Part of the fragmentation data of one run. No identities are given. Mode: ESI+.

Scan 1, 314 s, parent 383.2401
strong (>30%): 381.260 383.241
medium (5-30%): 95.080 96.920 110.073 153.024 175.103 193.074 193.140 195.059 200.227 219.136 225.134 235.989 245.069 251.100 266.223 281.187 287.979 291.091 292.073 293.135 293.207 319.238 323.831 335.185 353.438 363.226 363.263 364.254 375.438 376.229 381.062 381.186 381.217
weak (<5%): 193.099

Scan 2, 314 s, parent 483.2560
strong (>30%): 483.257
medium (5-30%): 481.263 481.369
weak (<5%): 153.090 155.141 163.101 175.106 186.084 197.080 207.066 210.044 212.097 223.138 239.133 240.128 250.962 251.141 285.125 289.138 291.179 296.950 301.066 307.161 312.190 320.127 339.803 355.184 357.652 365.155 367.257 437.898 438.723 440.751 457.257 466.310 480.300

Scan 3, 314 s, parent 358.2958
strong (>30%): 358.294
medium (5-30%): 96.967 111.115 113.092 125.095 129.073 143.103 196.078 205.123 210.119 213.173 217.056 255.071 281.150 294.281 298.227 299.223 300.231 314.159 322.217 323.229 325.222 338.787 339.293 339.337 340.192 340.276 343.242 349.178 356.201

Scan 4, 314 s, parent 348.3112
strong (>30%): 348.310
medium (5-30%): 122.022 137.026 149.137 168.176 169.124 181.122 191.140 205.169 213.092 225.176 227.025 258.230 261.101 263.115 265.259 266.255 280.003 289.199 294.281 295.265 305.172 308.250 311.234 313.292 328.092 328.161 329.655 330.103 330.300 332.226 332.305 332.912 333.217 333.322 346.300

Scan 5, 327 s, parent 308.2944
strong (>30%): 109.064 123.079 136.084 142.936 142.950 151.068 161.062 166.081 177.132 179.100 193.126 195.184 221.106 245.194 250.152 251.144 260.162 263.208 269.098 273.184 279.740 289.138 291.233 291.277 306.212 308.292
medium (5-30%): 142.940 149.175 161.080 217.155 257.179 278.121 306.286

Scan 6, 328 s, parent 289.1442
strong (>30%): 120.956 157.078 163.109 183.135 185.124 193.198 195.095 235.249 247.123 252.199 269.163 270.281 271.165 273.211 274.189
medium (5-30%): 93.897

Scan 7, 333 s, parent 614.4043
strong (>30%): 282.278 300.289 301.283 577.338
medium (5-30%): 93.079 130.078 137.094 142.872 179.105 181.004 190.953 236.138 252.273 259.133 264.268 265.158 267.051 291.185 294.197 302.293 308.823 323.129 331.275 344.134 365.075 383.213 395.287 401.232 514.277 557.282 561.353 575.336 594.245 595.354 599.428 612.819

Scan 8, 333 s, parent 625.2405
strong (>30%): 137.089 142.939 171.097 175.087 183.098 189.123 200.179 212.993 227.058 227.127 282.279 283.159 287.205 303.176 308.180 311.132 333.220 337.115 339.237 354.284 367.066 397.157 417.195 445.249 452.273 481.775 488.222 498.380 535.340 550.995 576.831 579.142 606.289 622.356 623.356 623.420

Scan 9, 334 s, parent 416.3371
strong (>30%): 416.339
medium (5-30%): 109.100 119.083 135.079 144.109 149.032 149.061 174.829 202.098 206.125 210.061 254.146 256.155 258.131 271.139 277.262 281.143 281.293 289.104 301.162 307.150 317.178 323.164 337.283 339.260 340.261 379.249 396.158 397.161 401.205 409.186 413.269 414.180 414.346
weak (<5%): 159.080 199.091

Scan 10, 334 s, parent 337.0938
strong (>30%): 74.888 129.976 143.046 166.096 168.948 181.151 201.135 206.900 211.129 218.862 248.197 270.929 273.186 277.172 291.182 299.162 302.148 303.311 308.127 321.135 323.129 326.152 335.211
medium (5-30%): 197.997 208.015 239.163 246.251 271.168 294.848 306.150

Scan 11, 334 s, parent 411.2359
strong (>30%): 409.200 411.237
medium (5-30%): 93.047 107.055 111.077 121.965 139.070 163.005 187.087 201.163 206.042 209.035 209.110 225.137 225.968 233.068 236.251 237.151 268.944 304.275 310.111 312.277 313.270 320.234 330.153 333.274 334.176 335.203 348.174 351.181 351.215 364.155 368.146 376.321 383.182 393.342

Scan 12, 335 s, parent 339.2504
strong (>30%): 337.104 339.251
medium (5-30%): 109.098 115.075 122.962 152.124 177.094 181.089 187.147 189.159 195.140 199.023 211.106 224.952 230.052 235.130 243.107 245.168 248.100 248.204 248.731 259.165 275.198 283.205 284.295 285.172 287.249 293.043 293.207 299.173 305.120 310.816 321.232 321.303 323.129 337.232

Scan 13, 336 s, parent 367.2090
strong (>30%): 110.089 273.263 320.162 365.198 365.227 367.210
medium (5-30%): 92.047 125.090 137.096 153.019 180.918 203.087 210.153 215.054 231.010 262.995 273.191 275.201 291.199 307.111 308.099 309.159 309.208 317.845 324.110 325.121 327.119 334.314 335.225 349.207 365.132
weak (<5%): 291.284

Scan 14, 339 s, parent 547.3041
strong (>30%): 109.019 109.096 113.087 116.021 122.079 147.109 184.185 187.117 195.137 200.170 218.156 227.199 233.077 243.200 251.117 253.135 261.110 264.155 279.214 321.214 323.139 329.250 349.814 387.279 389.236 415.209 416.244 441.775 491.358 504.257 531.353 531.548 537.355 544.328 545.326 545.378

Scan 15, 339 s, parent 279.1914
strong (>30%): 115.075 151.097 151.146 245.234 271.991 277.224 279.191
medium (5-30%): 113.022 135.118 161.135 203.178 207.071 219.098 240.103 245.047 277.179

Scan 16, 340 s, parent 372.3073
strong (>30%): 95.085 131.088 143.001 144.102 151.923 157.085 204.132 209.119 211.210 214.827 222.137 226.043 230.070 235.127 245.063 255.227 268.267 269.291 275.201 289.209 296.827 299.159 311.224 312.137 313.235 322.189 326.102 326.220 353.124 356.261 356.321 370.717

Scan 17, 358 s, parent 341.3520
strong (>30%): 341.352
medium (5-30%): 106.047 129.988 138.067 163.076 174.096 179.825 187.081 205.197 225.149 257.949 257.971 261.181 269.261 272.816 277.212 279.192 279.237 280.186 282.108 296.292 315.221 320.155 322.153 322.238 335.021 339.205
weak (<5%): 215.168 308.239

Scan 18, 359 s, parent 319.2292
strong (>30%): 273.189 275.189 317.326 319.226
medium (5-30%): 80.018 104.056 127.052 145.069 158.027 160.131 183.117 191.024 207.071 217.190 227.118 246.910 272.878 274.106 276.196 276.729 281.253 287.117 299.197 299.313 300.317 303.232 317.097 317.164 317.210 317.362

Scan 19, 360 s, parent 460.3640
strong (>30%): 460.366
medium (5-30%): 102.092 145.107 152.148 176.108 202.166 214.203 227.070 227.106 227.175 233.184 236.148 293.172 293.220 317.238 333.191 334.413 343.234 345.283 360.186 369.185 376.124 376.804 381.217 413.192 422.153 425.985 431.949 440.141 440.316 444.401 457.315 457.349 458.350 458.407

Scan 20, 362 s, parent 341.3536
strong (>30%): 341.353
medium (5-30%): 90.947 125.092 149.056 154.170 155.034 164.015 164.084 181.017 217.020 251.317 269.189 271.250 275.198 285.145 294.052 295.234 296.295 297.303 298.306 323.214 324.292 327.198 339.210 339.259 339.333
weak (<5%): 180.827 271.880 297.179 338.739

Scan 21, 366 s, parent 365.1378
strong (>30%): 365.136
medium (5-30%): 93.062 106.067 123.070 123.929 139.989 143.108 210.121 227.139 232.834 233.914 236.120 239.068 251.005 256.146 267.158 278.324 284.285 296.250 297.152 299.049 303.203 307.097 319.159 327.195 331.239 345.209 347.216 348.341 350.201 361.902 363.111 363.177 363.192 363.223 363.252

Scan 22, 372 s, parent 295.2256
strong (>30%): 107.045 153.075 160.131 167.098 277.215 293.210 293.244 295.230
medium (5-30%): 107.088 109.095 117.009 117.071 123.081 123.112 126.058 141.124 145.100 147.119 160.209 161.135 163.106 163.144 165.120 167.013 179.139 180.142 205.131 209.133 223.084 225.089 241.189 254.111 263.243 279.227

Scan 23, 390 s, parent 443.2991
strong (>30%): 220.971 333.105 441.271 441.764 443.301
medium (5-30%): 95.081 122.066 155.104 162.967 185.124 199.094 213.249 216.991 227.124 235.127 250.174 263.224 272.198 295.227 305.203 309.218 315.182 332.153 332.969 334.103 361.187 363.297 364.307 391.190 400.249 416.175 418.175 424.175 430.206 440.370 441.344

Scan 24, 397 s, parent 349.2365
strong (>30%): 172.080 177.147 179.108 201.129 218.789 220.219 223.158 229.126 307.869 308.225 309.138 319.191 321.200 333.129 333.162 333.274 333.911 347.253 349.233
medium (5-30%): 303.162 313.256

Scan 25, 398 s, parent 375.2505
strong (>30%): 375.250
medium (5-30%): 119.044 123.115 125.106 135.012 136.119 196.887 215.072 256.242 263.234 271.778 285.175 328.391 334.151 339.165 340.702 341.275 344.061 358.179 359.231 367.868 371.246 373.116 373.233 373.274
weak (<5%): 135.093 145.958 197.049 214.990 222.888 231.940 317.044 317.210 367.009

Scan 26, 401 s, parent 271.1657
strong (>30%): 121.100 271.165
medium (5-30%): 99.040 99.076 100.043 108.092 110.104 123.112 125.130 135.116 140.121 187.842 189.161 189.997 190.217 191.176 192.195 193.185 203.178 206.116 208.173 208.212 209.052 210.194 211.199 225.182 227.190 228.201 236.992 253.143 253.176 261.171 266.967 269.225
weak (<5%): 131.930 227.157

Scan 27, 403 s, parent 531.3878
strong (>30%): 531.387
medium (5-30%): 133.101 137.077 148.079 155.096 204.069 211.129 221.135 227.123 279.819 291.240 293.210 294.158 297.121 297.997 328.687 351.696 367.222 387.244 407.202 423.331 430.177 439.197 439.752 441.214 471.291 471.321 477.268 478.856 498.784 528.973 529.320 529.462 529.701 529.829

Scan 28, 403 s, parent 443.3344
strong (>30%): 440.371 441.264 441.378 443.332
medium (5-30%): 91.051 100.039 107.086 114.055 136.907 153.132 173.139 175.024 176.986 187.106 189.035 206.205 222.092 231.939 250.089 271.244 274.047 275.168 300.293 323.293 327.202 331.870 337.141 339.359 347.235 353.082 355.311 374.713 387.146 441.218 441.321 441.779

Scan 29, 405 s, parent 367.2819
strong (>30%): 367.282
medium (5-30%): 178.999 181.095 227.145 228.052 250.155 266.142 280.120 293.203 324.314 336.367 349.249 365.134 365.270 365.745
weak (<5%): 134.965 149.035 150.018 190.124 247.042 253.142 256.009 256.089 283.125 301.180 306.171 313.817 347.261

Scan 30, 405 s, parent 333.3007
strong (>30%): 106.067 117.069 151.092 152.097 199.861 203.783 220.828 225.185 227.133 227.238 250.930 293.203 295.190 304.054 308.208 331.225
medium (5-30%): 159.075 316.736

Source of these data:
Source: Homo sapiens
Acquired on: maXis
Sample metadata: method: electrospray ionization (positive), C18 reverse phase, maXis Impact; clinical group: healthy; material: skin swab; extract: ethanol-water (1:1)
Data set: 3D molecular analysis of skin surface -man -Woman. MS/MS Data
